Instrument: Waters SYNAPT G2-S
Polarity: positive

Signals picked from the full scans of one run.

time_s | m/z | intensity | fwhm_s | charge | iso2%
589 | 175.132 | 5.1e2 | 56 | - | -
589 | 207.112 | 5.0e2 | 99 | - | -
589 | 229.104 | 4.6e2 | 40 | - | -
589 | 339.250 | 4.3e2 | 21 | - | -
589 | 174.938 | 3.9e2 | 91 | - | -
589 | 175.034 | 3.2e2 | 64 | - | -
589 | 182.191 | 2.7e2 | 36 | - | -
589 | 173.107 | 1.8e2 | 32 | - | -
589 | 315.120 | 1.4e2 | 24 | - | -
593 | 123.092 | 1.1e3 | 250 | - | -
593 | 242.925 | 1.0e3 | 111 | - | -
593 | 352.897 | 9.5e2 | 128 | - | -
593 | 130.066 | 5.1e2 | 202 | - | -
593 | 108.082 | 4.7e2 | 68 | - | -
593 | 139.099 | 4.0e2 | 151 | - | -
593 | 163.123 | 3.8e2 | 44 | - | -
593 | 354.894 | 3.3e2 | 95 | - | -
593 | 151.098 | 3.2e2 | 41 | - | -
593 | 130.160 | 2.9e2 | 59 | - | -
593 | 277.107 | 2.7e2 | 23 | - | -
593 | 180.114 | 2.3e2 | 52 | - | -
593 | 436.859 | 1.8e2 | 44 | - | -
597 | 257.136 | 1.2e3 | 191 | - | -
597 | 634.874 | 5.4e2 | 112 | - | -
597 | 106.951 | 4.9e2 | 163 | - | -
597 | 343.172 | 4.0e2 | 107 | - | -
597 | 442.301 | 3.8e2 | 36 | - | -
597 | 692.833 | 3.7e2 | 87 | - | -
597 | 249.147 | 3.5e2 | 20 | - | -
597 | 299.183 | 3.4e2 | 51 | - | -
597 | 137.072 | 3.4e2 | 80 | - | -
597 | 758.707 | 3.2e2 | 31 | - | -
597 | 190.098 | 3.2e2 | 52 | - | -
597 | 338.109 | 3.1e2 | 47 | - | -
597 | 243.942 | 2.9e2 | 33 | - | -
597 | 225.110 | 2.7e2 | 178 | - | -
601 | 249.183 | 1.5e3 | 20 | - | -
601 | 293.172 | 7.3e2 | 101 | - | -
601 | 176.119 | 6.4e2 | 61 | - | -
601 | 261.146 | 5.7e2 | 43 | - | -
